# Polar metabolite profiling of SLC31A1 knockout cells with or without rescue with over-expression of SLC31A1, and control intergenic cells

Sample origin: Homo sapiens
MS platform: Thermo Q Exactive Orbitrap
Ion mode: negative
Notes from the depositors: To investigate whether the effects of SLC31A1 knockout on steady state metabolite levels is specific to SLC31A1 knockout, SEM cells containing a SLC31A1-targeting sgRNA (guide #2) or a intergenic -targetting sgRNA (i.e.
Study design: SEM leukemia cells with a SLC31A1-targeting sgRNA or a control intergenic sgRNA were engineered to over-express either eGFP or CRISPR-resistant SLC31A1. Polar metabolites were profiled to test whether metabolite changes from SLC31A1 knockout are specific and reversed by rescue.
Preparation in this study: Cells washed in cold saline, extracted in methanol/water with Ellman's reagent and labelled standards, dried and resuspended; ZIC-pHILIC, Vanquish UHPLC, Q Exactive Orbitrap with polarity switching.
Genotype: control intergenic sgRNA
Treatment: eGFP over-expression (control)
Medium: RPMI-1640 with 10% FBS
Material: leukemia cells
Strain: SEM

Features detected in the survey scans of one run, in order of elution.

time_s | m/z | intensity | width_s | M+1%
131 | 252.101 | 1.1e6 | 8 | -
131 | 236.094 | 1.0e6 | 5 | -
131 | 215.058 | 1.0e6 | 10 | -
131 | 140.047 | 1.0e6 | 6 | -
131 | 163.099 | 1.0e6 | 6 | -
131 | 239.069 | 1.0e6 | 4 | -
131 | 260.116 | 1.0e6 | 3 | -
131 | 238.085 | 1.0e6 | 3 | -
131 | 163.051 | 1.0e6 | 6 | -
131 | 170.072 | 1.0e6 | 10 | -
131 | 293.116 | 1.0e6 | 3 | -
131 | 322.143 | 9.9e5 | 3 | -
131 | 292.132 | 9.9e5 | 3 | -
131 | 231.100 | 9.8e5 | 4 | -
131 | 314.138 | 9.7e5 | 5 | -
131 | 141.021 | 9.7e5 | 10 | -
131 | 233.105 | 9.7e5 | 4 | -
131 | 245.116 | 9.6e5 | 3 | -
131 | 290.117 | 9.6e5 | 4 | -
131 | 309.122 | 9.6e5 | 3 | -
131 | 233.068 | 9.5e5 | 3 | -
131 | 211.063 | 9.5e5 | 6 | -
131 | 250.085 | 9.4e5 | 5 | -
131 | 146.047 | 9.4e5 | 10 | -
131 | 256.096 | 9.3e5 | 4 | -
131 | 337.154 | 9.3e5 | 4 | -
131 | 277.121 | 9.2e5 | 5 | -
131 | 234.100 | 9.2e5 | 6 | -
131 | 110.072 | 9.2e5 | 6 | -
131 | 216.053 | 9.1e5 | 6 | -
131 | 319.107 | 9.0e5 | 5 | -
131 | 310.106 | 9.0e5 | 3 | -
131 | 268.085 | 9.0e5 | 4 | -
131 | 323.138 | 8.9e5 | 6 | -
131 | 137.047 | 8.9e5 | 6 | -
131 | 254.080 | 8.8e5 | 5 | -
131 | 336.122 | 8.8e5 | 5 | -
131 | 244.121 | 8.8e5 | 6 | -
131 | 137.083 | 8.7e5 | 10 | -
131 | 265.121 | 8.7e5 | 6 | -
131 | 319.143 | 8.7e5 | 4 | -
131 | 226.085 | 8.6e5 | 4 | -
131 | 271.132 | 8.6e5 | 8 | -
131 | 312.122 | 8.6e5 | 8 | -
131 | 392.159 | 8.5e5 | 5 | -
131 | 263.105 | 8.5e5 | 5 | -
131 | 310.143 | 8.4e5 | 5 | -
131 | 177.042 | 8.2e5 | 10 | -
131 | 331.051 | 8.1e5 | 3 | -
131 | 245.068 | 8.0e5 | 5 | -
131 | 176.058 | 8.0e5 | 10 | -
131 | 96.057 | 8.0e5 | 8 | -
131 | 318.111 | 8.0e5 | 3 | -
131 | 292.096 | 8.0e5 | 5 | -
131 | 197.058 | 8.0e5 | 8 | -
131 | 229.073 | 7.9e5 | 7 | -
131 | 333.122 | 7.9e5 | 3 | -
131 | 138.031 | 7.9e5 | 11 | -
131 | 262.095 | 7.9e5 | 4 | -
131 | 276.110 | 7.8e5 | 5 | -
131 | 202.062 | 7.8e5 | 8 | -
131 | 152.083 | 7.7e5 | 13 | -
131 | 165.067 | 7.7e5 | 6 | -
131 | 338.138 | 7.6e5 | 6 | -
131 | 309.111 | 7.6e5 | 5 | -
131 | 251.069 | 7.6e5 | 3 | -
131 | 127.051 | 7.6e5 | 8 | -
131 | 122.072 | 7.6e5 | 8 | -
131 | 110.025 | 7.5e5 | 13 | -
131 | 295.131 | 7.5e5 | 3 | -
131 | 254.069 | 7.5e5 | 4 | -
131 | 298.143 | 7.5e5 | 4 | -
131 | 284.116 | 7.5e5 | 4 | -
131 | 188.047 | 7.4e5 | 10 | -
131 | 199.099 | 7.4e5 | 10 | -
131 | 119.036 | 7.3e5 | 10 | -
131 | 268.121 | 7.2e5 | 5 | -
131 | 334.143 | 7.1e5 | 5 | -
131 | 330.132 | 7.1e5 | 5 | -
131 | 274.095 | 7.0e5 | 5 | -
131 | 225.078 | 7.0e5 | 6 | -
131 | 204.078 | 6.9e5 | 11 | -
131 | 272.127 | 6.9e5 | 5 | -
131 | 311.127 | 6.8e5 | 5 | -
131 | 224.058 | 6.8e5 | 5 | -
131 | 238.110 | 6.8e5 | 8 | -
131 | 324.122 | 6.8e5 | 8 | -
131 | 266.080 | 6.7e5 | 4 | -
131 | 235.084 | 6.7e5 | 4 | -
131 | 361.154 | 6.7e5 | 5 | -
131 | 153.030 | 6.7e5 | 8 | -
131 | 291.112 | 6.6e5 | 6 | -
131 | 179.094 | 6.6e5 | 8 | -
131 | 245.105 | 6.6e5 | 4 | -
131 | 331.143 | 6.6e5 | 4 | -
131 | 258.111 | 6.6e5 | 5 | -
131 | 256.121 | 6.5e5 | 8 | -
131 | 303.112 | 6.5e5 | 6 | -
131 | 260.079 | 6.5e5 | 5 | -
131 | 286.106 | 6.5e5 | 5 | -
131 | 345.122 | 6.5e5 | 5 | -
131 | 301.106 | 6.4e5 | 4 | -
131 | 335.138 | 6.4e5 | 8 | -
131 | 261.111 | 6.4e5 | 4 | -
131 | 269.080 | 6.4e5 | 5 | -
131 | 181.052 | 6.3e5 | 13 | -
131 | 266.105 | 6.3e5 | 3 | -
131 | 350.138 | 6.3e5 | 6 | -
131 | 342.133 | 6.3e5 | 5 | -
131 | 317.127 | 6.2e5 | 7 | -
131 | 293.100 | 6.2e5 | 5 | -
131 | 287.090 | 6.2e5 | 5 | -
131 | 228.053 | 6.2e5 | 3 | -
131 | 349.154 | 6.2e5 | 8 | -
131 | 359.138 | 6.1e5 | 5 | -
131 | 277.105 | 6.1e5 | 5 | -
131 | 313.142 | 6.1e5 | 5 | -
131 | 353.149 | 6.1e5 | 6 | -
131 | 245.080 | 6.1e5 | 5 | -
131 | 232.120 | 6.1e5 | 5 | -
131 | 293.127 | 6.0e5 | 7 | -
131 | 326.101 | 6.0e5 | 6 | -
131 | 347.138 | 6.0e5 | 7 | -
131 | 288.101 | 5.9e5 | 5 | -
131 | 322.106 | 5.9e5 | 8 | -
131 | 306.122 | 5.9e5 | 3 | -
131 | 112.041 | 5.9e5 | 18 | -
131 | 297.122 | 5.9e5 | 6 | -
131 | 301.142 | 5.9e5 | 5 | -
131 | 339.133 | 5.8e5 | 6 | -
131 | 374.149 | 5.8e5 | 5 | -
131 | 377.149 | 5.8e5 | 6 | -
131 | 267.137 | 5.7e5 | 5 | -
131 | 295.095 | 5.7e5 | 8 | -
131 | 288.111 | 5.7e5 | 5 | -
131 | 262.085 | 5.6e5 | 6 | -
131 | 286.095 | 5.6e5 | 5 | -
131 | 234.079 | 5.6e5 | 3 | -
131 | 265.096 | 5.6e5 | 5 | -
131 | 328.153 | 5.6e5 | 5 | -
131 | 287.127 | 5.6e5 | 7 | -
133 | 383.058 | 8.8e5 | 8 | -
136 | 298.943 | 1.7e6 | 8 | -
136 | 399.052 | 7.5e5 | 10 | -
136 | 422.069 | 6.5e5 | 10 | -
136 | 426.063 | 6.2e5 | 3 | -
136 | 440.079 | 6.1e5 | 7 | -
144 | 127.985 | 8.3e5 | 14 | -
144 | 197.003 | 5.9e5 | 55 | -
146 | 126.996 | 3.4e6 | 14 | -
146 | 199.976 | 2.5e6 | 16 | -
146 | 125.988 | 2.2e6 | 19 | -
146 | 129.056 | 1.8e6 | 29 | -
146 | 275.014 | 1.4e6 | 6 | 11
146 | 128.993 | 1.2e6 | 11 | -
146 | 197.013 | 9.8e5 | 14 | -
146 | 194.906 | 9.0e5 | 19 | -
146 | 201.973 | 8.9e5 | 16 | -
146 | 362.994 | 8.4e5 | 6 | 20
146 | 179.000 | 5.9e5 | 6 | -
147 | 220.019 | 2.2e6 | 5 | -
147 | 232.925 | 1.4e6 | 4 | -
147 | 199.007 | 7.1e5 | 13 | -
147 | 209.990 | 5.7e5 | 13 | -
149 | 79.030 | 5.9e5 | 13 | -
151 | 168.013 | 6.0e5 | 19 | -
155 | 147.068 | 4.5e6 | 6 | -
155 | 162.067 | 3.9e6 | 6 | -
155 | 161.047 | 3.9e6 | 6 | -
155 | 187.063 | 3.8e6 | 6 | -
155 | 202.074 | 3.7e6 | 6 | -
155 | 119.025 | 3.7e6 | 6 | -
155 | 150.067 | 3.7e6 | 6 | -
155 | 186.079 | 3.6e6 | 6 | -
155 | 172.063 | 3.5e6 | 6 | -
155 | 214.074 | 3.5e6 | 6 | -
155 | 173.047 | 3.5e6 | 6 | -
155 | 189.078 | 3.4e6 | 6 | -
155 | 198.079 | 3.4e6 | 6 | -
155 | 160.052 | 3.3e6 | 6 | -
155 | 90.010 | 3.2e6 | 6 | -
155 | 232.925 | 3.1e6 | 4 | -
155 | 121.041 | 3.1e6 | 6 | -
155 | 184.063 | 3.1e6 | 6 | -
155 | 116.026 | 3.0e6 | 6 | -
155 | 107.025 | 3.0e6 | 6 | -
155 | 108.020 | 2.8e6 | 6 | -
155 | 164.047 | 2.8e6 | 6 | -
155 | 146.036 | 2.8e6 | 6 | -
155 | 177.078 | 2.7e6 | 6 | -
155 | 144.057 | 2.7e6 | 6 | -
155 | 95.025 | 2.7e6 | 6 | -
155 | 216.089 | 2.6e6 | 6 | -
155 | 149.047 | 2.6e6 | 6 | -
155 | 210.079 | 2.5e6 | 6 | -
155 | 125.036 | 2.5e6 | 6 | -
155 | 171.012 | 2.4e6 | 13 | -
155 | 135.068 | 2.4e6 | 6 | -
155 | 133.041 | 2.4e6 | 6 | -
155 | 118.904 | 2.4e6 | 11 | -
155 | 201.078 | 2.4e6 | 6 | -
155 | 196.063 | 2.3e6 | 6 | -
155 | 228.089 | 2.3e6 | 3 | -
155 | 179.057 | 2.2e6 | 6 | -
155 | 152.047 | 2.2e6 | 6 | -
155 | 205.073 | 2.2e6 | 6 | -
155 | 174.067 | 2.2e6 | 6 | -
155 | 160.063 | 2.2e6 | 6 | -
155 | 116.907 | 2.1e6 | 11 | -
155 | 117.021 | 2.1e6 | 6 | -
155 | 178.062 | 2.1e6 | 6 | -
155 | 146.072 | 2.1e6 | 6 | -
155 | 191.058 | 2.1e6 | 6 | -
155 | 399.052 | 2.1e6 | 3 | -
155 | 158.047 | 2.0e6 | 6 | -
155 | 200.058 | 2.0e6 | 6 | -
155 | 225.090 | 2.0e6 | 3 | -
155 | 166.062 | 1.9e6 | 6 | -
155 | 199.063 | 1.9e6 | 6 | -
155 | 226.074 | 1.9e6 | 3 | -
155 | 110.036 | 1.9e6 | 6 | -
155 | 183.068 | 1.9e6 | 6 | -
155 | 173.083 | 1.9e6 | 6 | -
155 | 188.058 | 1.9e6 | 6 | -
155 | 123.020 | 1.8e6 | 6 | -
155 | 155.036 | 1.8e6 | 6 | -
155 | 150.031 | 1.8e6 | 6 | -
155 | 182.047 | 1.8e6 | 6 | -
155 | 383.057 | 1.8e6 | 3 | -
155 | 185.083 | 1.8e6 | 6 | -
155 | 255.100 | 1.7e6 | 3 | -
155 | 200.094 | 1.7e6 | 6 | -
155 | 176.047 | 1.7e6 | 6 | -
155 | 211.074 | 1.7e6 | 6 | -
155 | 104.026 | 1.7e6 | 6 | -
155 | 241.085 | 1.7e6 | 3 | -
155 | 138.067 | 1.6e6 | 6 | -
155 | 190.074 | 1.6e6 | 6 | -
155 | 213.090 | 1.6e6 | 6 | -
155 | 159.031 | 1.6e6 | 6 | -
155 | 193.073 | 1.6e6 | 6 | -
155 | 151.051 | 1.5e6 | 6 | -
155 | 203.058 | 1.5e6 | 5 | -
155 | 172.991 | 1.5e6 | 11 | -
155 | 108.057 | 1.5e6 | 6 | -
155 | 212.094 | 1.5e6 | 6 | -
155 | 156.057 | 1.5e6 | 6 | -
155 | 185.047 | 1.5e6 | 6 | -
155 | 135.020 | 1.4e6 | 6 | -
155 | 162.031 | 1.4e6 | 6 | -
155 | 172.052 | 1.4e6 | 6 | -
155 | 237.090 | 1.4e6 | 3 | -
155 | 139.051 | 1.4e6 | 6 | -
155 | 170.047 | 1.4e6 | 6 | -
155 | 244.084 | 1.4e6 | 3 | -
155 | 223.074 | 1.4e6 | 3 | -
155 | 174.079 | 1.4e6 | 6 | -
155 | 169.052 | 1.4e6 | 6 | -
155 | 253.084 | 1.4e6 | 3 | -
155 | 143.036 | 1.4e6 | 6 | -
155 | 113.036 | 1.3e6 | 6 | -
155 | 422.069 | 1.3e6 | 3 | -
155 | 239.105 | 1.3e6 | 4 | -
155 | 161.083 | 1.3e6 | 6 | -
155 | 232.084 | 1.3e6 | 3 | -
155 | 158.036 | 1.3e6 | 6 | -
155 | 376.037 | 1.3e6 | 5 | -
155 | 243.100 | 1.3e6 | 3 | -
155 | 191.094 | 1.3e6 | 6 | -
155 | 138.031 | 1.3e6 | 6 | -
155 | 149.083 | 1.2e6 | 6 | -
155 | 230.105 | 1.2e6 | 3 | -
155 | 178.984 | 1.2e6 | 14 | -
155 | 178.984 | 1.2e6 | 24 | -
155 | 440.079 | 1.2e6 | 3 | -
155 | 151.063 | 1.2e6 | 5 | -
155 | 230.068 | 1.2e6 | 3 | -
155 | 242.105 | 1.2e6 | 3 | -
155 | 229.084 | 1.2e6 | 3 | -
155 | 417.063 | 1.2e6 | 3 | -
155 | 134.073 | 1.2e6 | 6 | -
155 | 142.041 | 1.1e6 | 6 | -
155 | 240.089 | 1.1e6 | 3 | -
155 | 93.010 | 1.1e6 | 6 | -
155 | 158.072 | 1.1e6 | 6 | -
155 | 267.100 | 1.1e6 | 3 | -
155 | 179.000 | 1.1e6 | 14 | -
155 | 426.064 | 1.1e6 | 3 | -
155 | 135.031 | 1.0e6 | 5 | -
155 | 271.096 | 1.0e6 | 4 | -
155 | 153.031 | 1.0e6 | 6 | -
155 | 246.100 | 1.0e6 | 4 | -
155 | 207.089 | 1.0e6 | 6 | -
155 | 219.089 | 1.0e6 | 6 | -
155 | 251.105 | 9.7e5 | 4 | -
155 | 189.042 | 9.7e5 | 5 | -
155 | 413.068 | 9.6e5 | 3 | -
155 | 166.054 | 9.5e5 | 72 | -
155 | 269.116 | 9.5e5 | 4 | -
155 | 227.105 | 9.3e5 | 4 | -
155 | 115.030 | 9.2e5 | 6 | -
155 | 256.084 | 9.2e5 | 4 | -
155 | 249.090 | 9.1e5 | 4 | -
155 | 227.069 | 9.1e5 | 4 | -
155 | 176.083 | 8.9e5 | 6 | -
155 | 140.047 | 8.9e5 | 6 | -
155 | 176.058 | 8.8e5 | 6 | -
155 | 144.020 | 8.8e5 | 5 | -
155 | 179.989 | 8.6e5 | 51 | -
155 | 221.068 | 8.6e5 | 4 | -
155 | 163.051 | 8.5e5 | 6 | -
155 | 224.094 | 8.4e5 | 4 | -
155 | 167.046 | 8.4e5 | 6 | -
155 | 429.063 | 8.4e5 | 3 | -
155 | 234.100 | 8.4e5 | 4 | -
155 | 252.100 | 8.3e5 | 4 | -
155 | 257.116 | 8.3e5 | 4 | -
155 | 281.116 | 8.2e5 | 4 | -
155 | 242.069 | 8.1e5 | 4 | -
155 | 265.085 | 8.1e5 | 4 | -
155 | 231.100 | 8.1e5 | 4 | -
155 | 222.079 | 8.0e5 | 6 | -
155 | 165.078 | 7.9e5 | 6 | -
155 | 117.046 | 7.9e5 | 6 | -
155 | 139.015 | 7.9e5 | 6 | -
155 | 112.004 | 7.9e5 | 6 | -
155 | 239.069 | 7.9e5 | 5 | -
155 | 282.111 | 7.7e5 | 4 | -
155 | 415.047 | 7.7e5 | 3 | -
155 | 115.051 | 7.6e5 | 21 | -
155 | 259.095 | 7.6e5 | 5 | -
155 | 285.111 | 7.6e5 | 5 | -
155 | 114.020 | 7.5e5 | 6 | -
155 | 229.073 | 7.4e5 | 3 | -
155 | 297.111 | 7.4e5 | 4 | -
155 | 345.042 | 7.4e5 | 5 | -
155 | 264.101 | 7.4e5 | 4 | -
155 | 112.040 | 7.3e5 | 6 | -
155 | 149.000 | 7.3e5 | 6 | -
155 | 224.058 | 7.2e5 | 5 | -
155 | 414.062 | 7.2e5 | 5 | -
155 | 390.052 | 7.2e5 | 4 | -
155 | 165.031 | 7.0e5 | 5 | -
155 | 258.100 | 7.0e5 | 3 | -
155 | 119.036 | 7.0e5 | 6 | -
155 | 231.089 | 7.0e5 | 4 | -
155 | 273.111 | 6.9e5 | 5 | -
155 | 403.047 | 6.9e5 | 4 | -
155 | 123.010 | 6.8e5 | 16 | -
155 | 112.015 | 6.8e5 | 50 | -
155 | 387.052 | 6.8e5 | 5 | -
155 | 160.897 | 6.8e5 | 11 | -
155 | 128.035 | 6.7e5 | 55 | -
155 | 94.030 | 6.7e5 | 6 | -
155 | 257.080 | 6.6e5 | 5 | -
155 | 238.074 | 6.6e5 | 3 | -
155 | 433.058 | 6.6e5 | 5 | -
155 | 154.015 | 6.6e5 | 55 | -
155 | 269.080 | 6.6e5 | 5 | -
155 | 296.127 | 6.5e5 | 4 | -
155 | 181.052 | 6.5e5 | 5 | -
155 | 148.988 | 6.5e5 | 6 | -
155 | 112.999 | 6.5e5 | 72 | -
155 | 222.971 | 6.5e5 | 7 | -
155 | 233.068 | 6.4e5 | 5 | -
155 | 238.085 | 6.4e5 | 4 | -
155 | 268.096 | 6.3e5 | 4 | -
155 | 456.074 | 6.3e5 | 5 | -
155 | 279.100 | 6.3e5 | 4 | -
155 | 298.106 | 6.3e5 | 5 | -
155 | 235.084 | 6.2e5 | 3 | -
155 | 278.116 | 6.1e5 | 4 | -
155 | 470.090 | 6.1e5 | 5 | -
155 | 361.037 | 6.0e5 | 5 | -
155 | 280.096 | 6.0e5 | 4 | -
155 | 250.085 | 6.0e5 | 4 | -
155 | 260.079 | 5.9e5 | 3 | -
155 | 177.031 | 5.9e5 | 8 | -
155 | 266.116 | 5.9e5 | 4 | -
155 | 385.037 | 5.9e5 | 5 | -
155 | 388.037 | 5.9e5 | 5 | -
155 | 452.079 | 5.9e5 | 5 | -
155 | 247.084 | 5.9e5 | 4 | -
155 | 276.100 | 5.7e5 | 4 | -
155 | 274.095 | 5.7e5 | 5 | -
155 | 149.993 | 5.7e5 | 8 | -
155 | 248.079 | 5.7e5 | 4 | -
155 | 222.994 | 5.7e5 | 6 | -
155 | 110.072 | 5.7e5 | 8 | -
155 | 254.105 | 5.6e5 | 5 | -
155 | 401.068 | 5.6e5 | 4 | -
155 | 235.074 | 5.6e5 | 4 | -
157 | 91.022 | 4.8e6 | 13 | -
157 | 161.989 | 3.7e6 | 83 | -
157 | 122.003 | 1.8e6 | 82 | -
157 | 275.014 | 1.7e6 | 5 | 15
157 | 165.997 | 1.7e6 | 51 | -
157 | 151.005 | 1.6e6 | 11 | -
157 | 136.994 | 1.1e6 | 82 | -
157 | 362.994 | 1.0e6 | 5 | 33
